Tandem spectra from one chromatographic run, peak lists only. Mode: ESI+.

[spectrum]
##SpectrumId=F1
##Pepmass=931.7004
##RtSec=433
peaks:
155.0100; 4
198.0556; 4
294.3119; 6
297.2469; 2
312.3261; 4
313.3546; 2
423.2834; 3
430.8266; 2
434.3188; 2
445.2646; 3
448.3300; 7
449.3338; 3
450.3373; 4
451.3359; 3
458.9807; 2
466.3299; 100
467.2005; 2
467.3346; 43
468.3385; 24
469.3466; 7
470.3425; 4
472.3098; 3
488.3181; 3
495.3080; 2
534.3062; 3
539.2912; 2
759.4375; 3
777.0413; 2

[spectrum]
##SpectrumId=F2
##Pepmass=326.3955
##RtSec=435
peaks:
107.0844; 34
117.0682; 46
119.0860; 41
127.0377; 28
128.1438; 49
135.1149; 26
136.9266; 36
162.9434; 40
172.9570; 49
183.0389; 44
184.0555; 33
186.2197; 100
187.2201; 38
189.0877; 34
190.9259; 38
212.2517; 45
237.1277; 31
238.8902; 31
249.9392; 34
251.0733; 41
259.0262; 29
259.9752; 39
263.1104; 31
268.8755; 35
270.0256; 32
272.0999; 33
284.3263; 30
286.3065; 33

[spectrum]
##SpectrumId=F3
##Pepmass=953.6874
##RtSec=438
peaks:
198.0427; 5
216.0617; 5
242.0014; 5
319.9814; 5
334.7929; 6
407.3036; 7
410.4742; 6
445.2693; 6
466.3314; 18
467.1830; 5
467.3594; 5
485.6853; 4
487.3316; 5
488.3122; 100
489.3118; 35
490.3175; 9
490.3715; 6
512.2975; 5
513.3465; 5
552.2783; 4
573.3561; 5
623.1631; 5
706.9261; 4
840.5919; 5
874.3892; 5
909.5429; 5
911.6091; 5
949.5248; 5

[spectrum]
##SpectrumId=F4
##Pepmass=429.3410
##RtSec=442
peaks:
104.1067; 43
111.0799; 45
113.1304; 45
124.0939; 80
155.0736; 67
163.1101; 60
164.9148; 49
177.1205; 52
179.0648; 55
183.0607; 55
184.0763; 68
192.9695; 54
199.1339; 50
213.1170; 46
215.1529; 45
224.9429; 60
258.9144; 55
275.1721; 100
289.1125; 48
315.1543; 43
316.1870; 60
317.1929; 45
319.1811; 56
343.2551; 46
345.2530; 52
358.1979; 48
372.2561; 43
385.1890; 62

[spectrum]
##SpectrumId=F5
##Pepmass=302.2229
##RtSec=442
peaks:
91.0643; 31
102.9281; 34
104.1026; 100
112.9904; 44
135.8959; 44
136.9297; 85
139.0018; 36
146.9814; 36
147.0852; 33
162.9465; 61
167.1075; 34
170.0302; 34
170.9918; 33
176.9616; 30
184.0760; 85
192.9603; 31
199.1472; 31
202.1591; 30
210.9607; 32
213.9984; 33
220.0827; 30
221.0641; 32
231.9279; 52
253.1911; 33
256.0113; 32
257.0346; 29
270.9687; 34
272.9776; 37

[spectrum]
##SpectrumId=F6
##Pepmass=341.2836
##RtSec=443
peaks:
50.0442; 49
109.0638; 53
119.0857; 61
123.0805; 54
133.0605; 100
135.0643; 50
150.0912; 54
157.0664; 88
162.9399; 58
184.0779; 67
187.1416; 60
189.1208; 54
190.0828; 54
190.1294; 63
197.1336; 60
212.8179; 61
215.0537; 64
222.0122; 51
226.0758; 53
227.0885; 56
240.2786; 61
250.0372; 64
252.1503; 51
275.1682; 69
299.1893; 51
300.2679; 54
321.6574; 81
339.3354; 53

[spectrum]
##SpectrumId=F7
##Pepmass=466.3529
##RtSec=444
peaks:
133.0638; 21
135.0504; 23
163.1076; 25
173.0201; 21
187.1525; 22
192.9640; 21
211.0938; 23
232.1372; 22
236.1080; 21
267.2108; 27
274.0442; 21
282.0659; 22
284.1878; 26
289.6848; 22
292.6871; 22
294.3137; 100
309.1867; 22
321.1792; 24
347.1678; 22
355.0594; 22
361.3087; 25
370.2351; 23
379.6970; 23
394.2973; 22
402.2176; 21
418.3269; 22
442.1417; 24
447.3845; 30

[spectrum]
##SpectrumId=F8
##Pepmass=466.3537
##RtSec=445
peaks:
104.0640; 26
109.0627; 23
124.0451; 25
171.0751; 25
178.0302; 27
181.0760; 22
186.0838; 25
192.1437; 22
195.0988; 22
197.0749; 25
205.1272; 23
238.1436; 26
251.0705; 28
252.1376; 25
262.1045; 23
263.9897; 29
269.0032; 31
283.6861; 23
284.6893; 29
294.3143; 100
295.3110; 66
298.6731; 24
312.3128; 25
316.3498; 25
355.2619; 25
377.1762; 23
446.3242; 27
463.3318; 25

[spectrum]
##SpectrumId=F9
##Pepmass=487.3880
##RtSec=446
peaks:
109.1084; 41
193.0912; 46
200.0619; 44
210.1145; 100
211.0966; 49
219.1006; 46
245.1172; 50
251.0894; 51
277.2197; 43
283.6861; 42
293.9586; 44
294.9218; 49
295.1782; 45
302.1747; 43
303.1546; 43
303.2066; 50
335.0846; 45
343.0966; 46
367.0403; 49
375.2614; 42
378.1974; 81
382.8800; 45
404.0758; 52
428.8628; 45
446.2863; 43
458.2609; 56
464.8289; 49
485.2816; 43

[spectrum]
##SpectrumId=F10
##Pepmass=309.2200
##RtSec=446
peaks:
97.0631; 39
104.1055; 100
111.0274; 35
123.0782; 42
124.9912; 35
137.0934; 43
140.9586; 43
145.0188; 43
157.9906; 41
158.9803; 42
159.0529; 43
159.1008; 42
162.1176; 39
167.0045; 40
170.9989; 50
183.0229; 42
191.1076; 43
212.9774; 35
219.1006; 49
220.0855; 43
235.1093; 41
237.9162; 38
244.0648; 36
251.0104; 42
255.0408; 39
263.9873; 36
301.0027; 50
303.8128; 35

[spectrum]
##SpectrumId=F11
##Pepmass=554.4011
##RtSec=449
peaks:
124.0782; 54
125.1024; 47
138.0622; 47
157.0981; 53
175.1392; 54
186.1259; 57
187.0869; 61
199.1409; 55
222.1246; 49
239.1919; 47
249.1690; 55
251.0918; 71
267.1910; 56
287.1594; 49
293.1570; 60
299.1649; 60
336.1709; 47
368.2230; 55
374.2438; 52
436.3180; 51
454.2004; 49
509.2072; 51
535.3109; 83
545.1681; 54
551.3104; 78
551.3478; 100
552.3660; 49
552.3785; 68

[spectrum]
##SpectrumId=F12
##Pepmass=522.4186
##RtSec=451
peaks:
104.1080; 41
105.1123; 39
106.0612; 50
116.1054; 50
117.0817; 43
118.1187; 43
123.0737; 46
139.0187; 55
147.0658; 41
169.0504; 40
181.0260; 58
184.0717; 100
198.0875; 54
199.0439; 53
240.0962; 95
248.1270; 44
256.0398; 47
302.2921; 40
346.7558; 42
349.1878; 46
379.1925; 45
425.2633; 41
435.2253; 46
444.2196; 45
445.2941; 40
462.2787; 41
479.2673; 43
520.3513; 42

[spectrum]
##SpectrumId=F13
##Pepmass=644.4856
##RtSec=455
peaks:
104.1087; 54
149.1319; 33
215.0798; 30
257.9799; 32
291.2178; 31
292.9254; 34
331.3385; 46
337.1096; 39
339.2911; 38
341.1825; 100
343.2239; 33
345.2436; 33
347.1942; 37
361.1673; 33
362.2624; 33
365.1967; 39
377.2301; 44
377.2726; 52
388.2445; 46
389.2503; 40
425.2141; 36
431.8643; 46
505.1864; 34
522.5204; 30
532.1600; 31
588.3707; 47
595.2803; 33
642.4409; 58

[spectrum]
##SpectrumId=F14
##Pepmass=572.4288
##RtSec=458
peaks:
109.1021; 43
149.1271; 45
156.1024; 55
157.1019; 100
177.1165; 43
182.0790; 47
186.1306; 56
187.0679; 48
215.1473; 47
225.1638; 50
233.1692; 45
260.1969; 43
271.1259; 46
275.1258; 46
293.1722; 55
294.2623; 47
295.1428; 47
302.2091; 66
308.1444; 54
327.1852; 45
333.1671; 46
335.1427; 52
341.1728; 77
363.1343; 46
375.2419; 46
404.2396; 46
430.2197; 52
569.8492; 50

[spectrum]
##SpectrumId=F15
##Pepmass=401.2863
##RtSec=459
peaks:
55.9657; 14
95.0869; 14
98.0638; 13
105.0103; 13
130.0708; 15
137.0562; 15
143.0363; 12
145.1004; 15
150.1277; 21
153.0242; 16
171.1245; 13
177.0648; 15
177.1283; 15
188.9811; 12
206.0432; 12
224.2001; 16
251.0988; 16
281.1705; 14
286.1890; 16
323.2333; 15
327.1960; 16
335.2010; 16
340.3589; 13
341.1808; 20
342.1753; 13
344.2624; 13
345.2269; 13
399.3073; 100

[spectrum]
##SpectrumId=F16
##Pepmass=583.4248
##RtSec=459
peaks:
123.0755; 40
174.1099; 100
175.1196; 41
176.1205; 37
186.1217; 51
197.0720; 35
201.1838; 42
234.0850; 34
235.1592; 46
237.1585; 34
251.1208; 34
263.1236; 35
263.1720; 34
266.1315; 34
288.1148; 34
301.1422; 42
313.1891; 35
320.1447; 34
321.2789; 40
326.9188; 35
374.3040; 42
426.7260; 45
515.3160; 35
519.2862; 38
575.8134; 41
580.3171; 77
581.3360; 39
581.4107; 54

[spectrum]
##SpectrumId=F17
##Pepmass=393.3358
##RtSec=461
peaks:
97.0651; 25
98.9766; 36
114.0914; 29
123.0363; 35
125.0513; 25
137.0743; 26
150.0919; 24
163.1533; 26
191.1324; 25
210.1087; 26
219.1623; 25
233.1875; 24
236.0564; 26
249.1031; 32
262.1749; 68
263.1809; 28
276.1888; 100
277.1970; 46
278.0487; 27
279.0852; 30
285.1710; 32
307.1460; 29
333.2819; 49
333.3270; 35
335.1958; 28
337.0841; 28
352.9919; 26
373.3743; 26

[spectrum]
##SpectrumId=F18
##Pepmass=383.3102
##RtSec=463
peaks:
79.0076; 16
107.0887; 18
110.9750; 16
111.0435; 16
115.0330; 17
116.0621; 23
117.0678; 19
118.0670; 19
119.0882; 17
121.1002; 55
123.1113; 27
125.0980; 16
125.9655; 16
129.0672; 19
145.1010; 18
147.1165; 17
148.1111; 43
149.0957; 49
171.9874; 17
176.1057; 100
176.1294; 17
189.1295; 20
190.9618; 19
194.1143; 30
212.1279; 28
213.1354; 17
234.0607; 18
341.1810; 33

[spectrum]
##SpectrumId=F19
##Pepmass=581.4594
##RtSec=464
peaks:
111.0757; 7
117.0893; 7
150.0829; 9
152.8322; 7
156.1040; 9
174.1118; 34
175.1139; 10
181.0974; 7
190.0857; 7
219.1653; 7
222.1399; 7
254.0827; 10
267.2367; 7
291.2281; 7
301.1555; 7
302.2085; 100
303.2112; 33
304.2218; 11
311.8697; 7
326.2067; 8
332.1507; 7
361.2783; 7
383.2373; 8
387.1955; 7
392.2170; 7
503.3051; 8
520.2979; 11
579.3740; 7

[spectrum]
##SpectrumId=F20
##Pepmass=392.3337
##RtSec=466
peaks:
96.0559; 7
108.0403; 6
114.1020; 6
121.0639; 6
161.1308; 6
164.1068; 10
169.1308; 8
175.0788; 8
177.1259; 8
190.1349; 6
199.0267; 6
202.0063; 6
203.1109; 7
218.1470; 7
232.1324; 6
252.2166; 8
253.1056; 7
261.1225; 7
262.1781; 100
263.1772; 15
266.1316; 7
267.1663; 8
277.2132; 6
291.1602; 6
307.1461; 7
322.2001; 8
390.2486; 8
390.3065; 8

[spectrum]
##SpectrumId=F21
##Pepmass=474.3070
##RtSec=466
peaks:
123.0451; 26
147.1159; 46
174.1282; 30
175.1156; 71
185.0485; 30
202.1210; 88
209.1232; 26
211.0590; 33
220.1319; 82
231.0981; 29
238.1451; 63
239.0874; 29
239.1469; 26
242.1129; 28
274.1561; 26
276.1602; 26
280.1508; 29
302.1293; 47
328.1942; 26
347.0156; 27
359.2307; 25
362.1574; 100
363.1559; 40
413.2404; 27
413.2697; 29
414.2601; 45
424.2504; 29
438.2662; 26

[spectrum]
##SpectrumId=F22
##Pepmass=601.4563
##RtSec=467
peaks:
106.0499; 61
108.0858; 64
135.0503; 43
135.9214; 49
149.1368; 55
157.1027; 50
157.1237; 41
168.8410; 42
173.0201; 45
186.1300; 50
213.1635; 42
215.1455; 44
222.1218; 42
244.1676; 100
264.1805; 42
273.2045; 45
323.1511; 47
333.2435; 44
420.4177; 43
447.2942; 54
466.8737; 55
503.3011; 47
507.3499; 48
543.3344; 43
582.0826; 52
599.3342; 44
599.4069; 52
599.4537; 46

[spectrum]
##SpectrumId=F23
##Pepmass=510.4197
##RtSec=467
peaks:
104.1053; 46
117.0872; 31
137.1308; 28
150.0619; 30
175.1104; 26
181.0492; 49
185.9644; 36
193.0524; 28
195.1321; 27
207.0617; 56
224.1406; 26
226.9444; 28
228.0793; 28
247.1343; 27
256.2612; 26
267.1359; 29
271.1031; 33
285.7616; 29
307.1077; 36
341.2409; 31
393.2584; 31
433.3300; 28
434.7482; 26
449.2893; 32
507.2737; 27
508.2334; 30
508.2857; 30
508.5472; 100

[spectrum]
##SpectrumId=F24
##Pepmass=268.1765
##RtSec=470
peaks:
103.0740; 100
107.0290; 36
111.1176; 42
124.0096; 31
128.0854; 33
129.0695; 68
143.0982; 33
153.1203; 31
159.0828; 36
167.0801; 43
169.0925; 61
172.1207; 34
175.1130; 33
175.9489; 40
178.0568; 38
179.0835; 40
179.1089; 41
181.1001; 38
183.1124; 80
198.1325; 65
201.0880; 40
203.0175; 33
204.0852; 32
205.1051; 35
207.1174; 37
215.0741; 34
229.2165; 35
249.0561; 35

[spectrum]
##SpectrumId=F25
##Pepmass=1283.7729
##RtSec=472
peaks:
196.0954; 11
333.2327; 8
391.1930; 10
403.3040; 11
413.2577; 11
421.3203; 13
580.4080; 14
618.7940; 10
623.1786; 10
623.9987; 8
636.3499; 23
648.8729; 8
653.3481; 100
654.3461; 25
654.4722; 8
655.3416; 14
655.3753; 20
655.4400; 8
679.1883; 11
760.6127; 9
763.4698; 13
795.9927; 13
1113.0143; 10
1126.6885; 8
1166.8724; 8
1171.5753; 11
1180.9615; 12
1213.9800; 17

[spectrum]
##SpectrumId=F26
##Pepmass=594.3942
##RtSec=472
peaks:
121.0968; 20
151.0388; 23
219.1448; 24
252.1756; 23
253.1405; 21
261.1129; 23
265.0969; 24
277.3092; 32
293.1576; 22
295.1030; 22
307.1915; 21
309.1342; 21
309.1587; 20
316.8634; 22
366.2057; 20
367.2096; 20
368.2195; 26
370.2504; 29
373.2053; 26
376.2105; 20
378.1897; 22
437.2044; 21
451.3929; 23
452.3503; 21
512.3599; 29
522.7302; 20
525.1266; 28
534.3409; 100

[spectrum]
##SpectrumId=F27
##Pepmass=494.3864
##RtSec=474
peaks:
99.0459; 20
107.0517; 17
121.0617; 18
123.0429; 16
143.1006; 19
155.1019; 15
165.0533; 18
167.0671; 23
183.0631; 35
185.0778; 31
224.1377; 16
225.0756; 17
232.1433; 19
253.1975; 15
275.1788; 19
295.1270; 17
305.2167; 19
320.1242; 18
322.3490; 100
323.3526; 29
340.3546; 56
377.1067; 18
381.3160; 15
407.3433; 15
420.3158; 17
435.2666; 25
437.2029; 15
491.1623; 17

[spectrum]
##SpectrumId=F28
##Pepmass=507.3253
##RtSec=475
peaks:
135.1139; 52
148.0984; 32
179.0728; 72
180.0784; 65
195.1711; 34
197.0806; 56
206.1205; 32
219.0013; 47
219.1684; 40
223.9619; 39
267.1197; 32
267.1457; 35
273.8992; 33
290.1389; 32
292.1835; 37
295.1236; 32
314.1949; 49
315.2039; 35
365.2825; 40
419.3045; 33
426.3244; 55
445.3366; 45
447.2714; 34
448.2812; 69
448.2889; 38
503.3857; 33
505.3304; 100
507.3298; 94

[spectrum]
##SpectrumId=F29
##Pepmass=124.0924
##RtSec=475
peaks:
106.0593; 33
107.0723; 100
108.0776; 30

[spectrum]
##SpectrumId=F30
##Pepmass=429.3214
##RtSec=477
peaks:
95.0870; 65
109.0440; 65
109.1022; 52
111.0841; 45
139.0722; 41
140.1046; 42
147.0080; 49
165.0555; 64
177.0887; 100
179.0702; 49
195.1072; 54
197.1057; 44
211.0938; 48
213.0329; 45
235.1125; 46
245.0829; 42
251.1810; 45
279.1486; 56
293.1369; 46
317.2391; 46
337.2342; 49
339.2768; 44
343.1980; 71
354.3772; 45
361.2104; 44
362.3689; 42
389.1801; 53
427.2909; 49

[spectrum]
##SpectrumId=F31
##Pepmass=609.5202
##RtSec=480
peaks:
117.0679; 61
117.0916; 57
131.0808; 56
135.0805; 72
135.1148; 53
139.0793; 67
143.0865; 53
173.1355; 54
175.1205; 62
211.1507; 54
235.1737; 76
235.2500; 56
241.1510; 62
245.2358; 59
249.1851; 59
259.2048; 57
300.1091; 54
304.2629; 62
306.2575; 77
307.2126; 68
308.9420; 54
319.2703; 55
343.1964; 62
357.2570; 55
548.3444; 100
548.3891; 69
550.3696; 62
553.3129; 86

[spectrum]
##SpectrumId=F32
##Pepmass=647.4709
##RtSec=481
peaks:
99.0441; 7
123.0453; 6
134.0901; 6
135.0459; 6
139.1029; 6
146.0926; 6
174.0876; 8
223.2003; 7
262.9046; 7
269.1432; 7
317.2111; 7
327.2139; 8
328.2188; 29
329.2087; 7
333.1605; 6
343.1958; 100
344.1978; 47
344.2557; 7
345.1965; 9
345.2253; 6
348.2037; 7
348.6978; 6
349.2010; 7
361.2051; 25
377.2567; 7
405.2576; 7
421.2606; 8
645.4260; 9

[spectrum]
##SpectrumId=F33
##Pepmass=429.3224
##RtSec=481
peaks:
66.0450; 51
93.0658; 44
107.0827; 41
109.0629; 46
152.0682; 44
163.1104; 43
171.0780; 43
201.0403; 51
205.0962; 51
212.0987; 47
213.1609; 46
223.0874; 49
223.1332; 50
226.9478; 40
237.1069; 43
245.1269; 40
266.1483; 49
272.2123; 44
282.1799; 40
296.1472; 43
325.6863; 41
333.1968; 46
343.1929; 100
344.1966; 42
347.2572; 46
371.1745; 43
426.3569; 43
427.3021; 46

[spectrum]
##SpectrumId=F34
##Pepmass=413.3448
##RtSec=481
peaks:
102.0557; 19
107.0497; 23
111.0423; 22
112.9988; 41
115.0546; 23
135.0435; 56
153.0529; 100
155.1022; 20
171.1483; 18
172.0609; 19
191.0970; 18
231.1621; 20
236.1149; 19
242.2033; 21
242.9162; 18
270.9135; 18
327.2111; 28
327.2380; 19
328.2271; 21
329.1907; 19
340.2935; 19
343.1929; 21
345.2239; 24
363.2451; 21
367.1927; 31
381.1610; 21
395.3617; 23
411.3426; 18

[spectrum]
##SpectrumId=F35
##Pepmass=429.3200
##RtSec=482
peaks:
111.0467; 48
119.0903; 51
123.1139; 35
127.0068; 47
127.0786; 39
131.0013; 39
131.0901; 43
139.1077; 40
167.0847; 51
170.1188; 47
190.1710; 47
217.0348; 44
223.0981; 65
223.1470; 40
239.1065; 53
249.0755; 39
258.1277; 34
311.0591; 40
321.0087; 36
325.1192; 54
325.2161; 37
331.2434; 54
333.2887; 45
359.2430; 50
373.2215; 37
389.2751; 40
426.2983; 62
427.3071; 100

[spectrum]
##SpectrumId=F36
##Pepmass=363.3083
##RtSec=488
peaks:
96.0892; 8
102.0436; 7
105.0737; 7
107.0435; 8
111.0989; 7
121.0981; 7
123.0820; 22
123.1159; 8
124.0860; 8
128.0586; 7
135.0736; 7
165.1503; 8
168.2159; 7
179.1410; 100
180.1440; 8
181.1853; 10
183.0232; 8
202.0122; 8
205.1731; 9
247.1628; 7
253.1091; 7
266.2975; 7
278.0956; 7
307.2327; 11
318.2150; 10
321.2188; 8
321.2473; 8
361.2382; 10

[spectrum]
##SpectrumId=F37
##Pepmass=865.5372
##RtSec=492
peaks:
188.0792; 4
284.1252; 5
322.8254; 5
334.1559; 5
337.1314; 5
419.1777; 5
421.2526; 5
433.3256; 5
435.1796; 5
464.2322; 5
471.3870; 5
485.3169; 5
486.2232; 6
487.2613; 5
504.3263; 9
508.2934; 5
510.3307; 5
523.2213; 5
552.9755; 5
553.1019; 4
553.2579; 100
554.2602; 45
555.2593; 23
556.2678; 7
569.2600; 5
578.0841; 5
599.0936; 4
709.0605; 4

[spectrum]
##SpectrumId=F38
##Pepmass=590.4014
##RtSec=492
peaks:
119.0530; 36
179.1019; 44
206.1432; 38
207.0701; 37
218.1233; 38
223.0970; 100
235.1350; 39
241.0610; 48
244.1270; 34
265.1131; 35
275.1488; 39
276.2427; 36
280.1497; 55
283.1095; 62
335.2214; 98
376.3212; 64
410.3088; 39
457.1917; 40
521.2791; 34
528.3343; 43
530.2332; 35
530.3583; 58
534.3845; 35
538.1733; 35
555.3932; 38
559.1663; 34
587.3737; 50
588.3356; 80

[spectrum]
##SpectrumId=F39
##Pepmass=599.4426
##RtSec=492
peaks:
161.0549; 51
171.1114; 56
173.1341; 95
192.1270; 57
207.0998; 77
210.1345; 47
213.1663; 66
233.0780; 53
234.8743; 49
236.1174; 52
239.0832; 100
243.0741; 53
249.0842; 52
268.1353; 58
279.0844; 88
286.3093; 74
297.0983; 52
303.1475; 53
335.2216; 82
340.2119; 61
352.1360; 63
399.1812; 51
430.1700; 49
498.7160; 49
499.2006; 68
509.3195; 53
543.3777; 68
557.0175; 48

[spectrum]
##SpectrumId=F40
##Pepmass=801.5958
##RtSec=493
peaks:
168.0505; 5
171.0594; 5
251.0862; 4
288.9273; 5
296.1056; 5
339.1299; 5
351.1918; 5
376.3194; 4
385.2749; 7
391.3227; 5
396.1727; 5
403.2115; 5
403.2804; 19
403.3153; 16
404.2751; 10
404.3145; 10
405.2825; 4
406.2431; 5
406.9133; 5
407.2655; 4
419.9036; 5
421.2549; 100
422.2611; 27
423.1442; 7
423.2635; 13
448.9138; 4
516.7901; 5
562.3386; 5

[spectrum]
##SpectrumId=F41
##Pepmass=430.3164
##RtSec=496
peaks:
68.9375; 25
117.0465; 22
119.0707; 32
119.0881; 29
124.0453; 24
140.1424; 29
150.9975; 29
153.1156; 30
167.0717; 25
171.0520; 24
203.1086; 24
205.2017; 23
226.9558; 28
230.1373; 23
239.0540; 23
240.0583; 29
289.3127; 35
297.0350; 25
299.1725; 29
318.1613; 100
319.1752; 25
329.0751; 24
335.2283; 30
357.3025; 34
371.1669; 28
385.2678; 23
398.2799; 23
428.3401; 24

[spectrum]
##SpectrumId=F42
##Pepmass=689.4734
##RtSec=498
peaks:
107.0868; 63
165.0889; 73
206.1350; 73
213.1202; 64
226.1448; 60
230.1100; 69
237.1006; 64
270.3338; 67
279.1188; 100
307.2022; 71
375.2955; 61
376.3305; 79
378.3062; 63
386.7144; 72
408.3284; 57
410.1766; 76
411.6775; 63
413.2338; 56
417.2735; 57
419.2437; 60
435.2839; 76
457.2649; 68
483.8063; 73
491.3304; 57
506.9515; 56
629.6302; 69
664.9375; 68
687.4000; 96

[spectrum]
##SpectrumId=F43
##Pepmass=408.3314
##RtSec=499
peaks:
107.0475; 31
109.1042; 30
112.9977; 51
121.1000; 51
148.1078; 59
149.0961; 39
151.0900; 64
153.9093; 37
162.0720; 35
165.0807; 32
168.1046; 32
169.0233; 31
171.9013; 33
176.1054; 73
178.1209; 49
194.1179; 100
204.1107; 30
222.1455; 35
223.1136; 31
233.0021; 33
248.1804; 33
250.1749; 50
266.1769; 31
277.1334; 35
293.2321; 29
321.1718; 30
335.2411; 29
348.0692; 30

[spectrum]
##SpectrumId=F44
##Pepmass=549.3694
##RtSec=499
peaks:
123.1239; 31
164.9147; 36
178.9449; 34
205.0986; 31
217.1195; 31
223.0928; 33
235.1764; 33
258.1511; 37
276.1565; 100
291.2450; 31
298.0713; 30
322.1664; 41
350.3195; 35
360.8848; 32
370.1774; 32
377.1926; 63
378.1779; 59
378.2124; 35
392.2366; 48
393.2385; 39
407.2064; 29
437.2148; 53
487.3625; 30
489.3228; 49
546.3543; 34
547.3147; 34
547.3737; 79
547.4258; 76

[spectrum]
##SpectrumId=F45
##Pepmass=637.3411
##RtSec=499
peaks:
109.0273; 25
154.1218; 23
247.2437; 23
251.9194; 27
293.1060; 24
295.1712; 26
319.1312; 22
339.1766; 26
351.2216; 41
352.1435; 22
352.2519; 28
361.2744; 24
362.2284; 23
379.3322; 24
401.2598; 25
403.3183; 23
408.2513; 24
430.3064; 27
438.8163; 23
452.2895; 22
457.2131; 30
463.2494; 42
496.3188; 23
526.1836; 44
571.3278; 22
581.2355; 100
582.2488; 35
634.3969; 31

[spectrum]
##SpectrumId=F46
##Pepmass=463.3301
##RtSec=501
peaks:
128.0539; 43
140.9935; 83
148.0547; 43
191.0499; 56
197.0385; 43
198.0120; 45
221.0477; 52
255.0250; 49
265.1032; 70
284.2931; 43
291.2281; 52
314.1621; 45
318.1364; 47
319.2521; 44
323.6665; 47
325.1973; 51
333.1236; 66
335.2266; 43
351.1756; 52
351.2196; 43
373.3320; 49
374.2556; 56
399.1495; 48
428.2445; 47
443.3448; 100
444.3532; 49
461.3269; 68
461.3602; 55

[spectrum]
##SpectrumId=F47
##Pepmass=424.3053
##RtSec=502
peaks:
105.0715; 40
120.0826; 32
123.0819; 40
123.1136; 31
125.9901; 39
127.1119; 44
137.0539; 37
137.1331; 34
163.1711; 42
167.0303; 31
190.1239; 33
194.1186; 43
211.0561; 36
218.1117; 37
222.1149; 32
236.0472; 38
236.1482; 34
237.1004; 33
247.0655; 31
295.1972; 57
301.2032; 31
313.2108; 100
319.1917; 40
331.2189; 39
334.2216; 31
341.2424; 37
363.1952; 36
365.2007; 31

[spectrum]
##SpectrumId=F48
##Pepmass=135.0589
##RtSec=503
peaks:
106.0642; 44
107.0619; 48
108.0817; 22
119.0597; 32
120.0796; 43
121.0854; 100

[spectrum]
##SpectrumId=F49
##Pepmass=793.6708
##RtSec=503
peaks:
124.0739; 11
141.0887; 12
207.1218; 12
220.1632; 26
221.1731; 44
222.1788; 20
236.1574; 20
249.1663; 19
250.1763; 100
251.1786; 32
266.1745; 27
319.2665; 13
362.3090; 18
363.3014; 16
368.2080; 13
380.2245; 13
386.2014; 12
388.1636; 11
392.1895; 11
396.2085; 11
404.3213; 12
405.3190; 13
406.2456; 11
408.3215; 21
423.2303; 12
441.1294; 12
463.2682; 13
611.2270; 12

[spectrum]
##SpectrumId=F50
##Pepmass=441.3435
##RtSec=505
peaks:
95.0850; 16
97.1162; 21
107.0846; 18
109.0633; 45
109.0983; 15
123.0187; 17
137.0589; 26
151.1049; 17
151.1419; 17
153.0560; 62
153.0907; 19
155.0747; 20
181.0486; 100
182.0540; 29
183.0592; 15
187.1497; 15
229.1115; 16
251.1651; 15
255.1155; 17
263.1172; 15
265.1422; 17
269.1404; 15
279.0587; 21
287.2811; 17
371.1625; 19
374.2326; 18
403.2383; 16
439.3182; 24

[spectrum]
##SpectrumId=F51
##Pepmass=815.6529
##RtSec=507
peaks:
129.9120; 5
136.0724; 4
221.1764; 12
236.1626; 8
250.1776; 8
251.1819; 6
264.1903; 5
266.1702; 7
293.1369; 4
309.0187; 5
337.1939; 4
362.3029; 6
406.2876; 5
428.3286; 4
430.2923; 100
430.3598; 5
431.2950; 39
431.3550; 6
432.3035; 6
433.2614; 6
433.3255; 5
435.2719; 8
471.6771; 5
479.2503; 4
626.2681; 5
713.4405; 4
799.5402; 4
812.5541; 5

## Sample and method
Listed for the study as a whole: Acropora, Porites
MS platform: maXis
Method: maXis qTOF positive mode
Setting: Vostok island
Material: coral or algae tissue disc
Transect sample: A
Extract: 70% methanol
Title: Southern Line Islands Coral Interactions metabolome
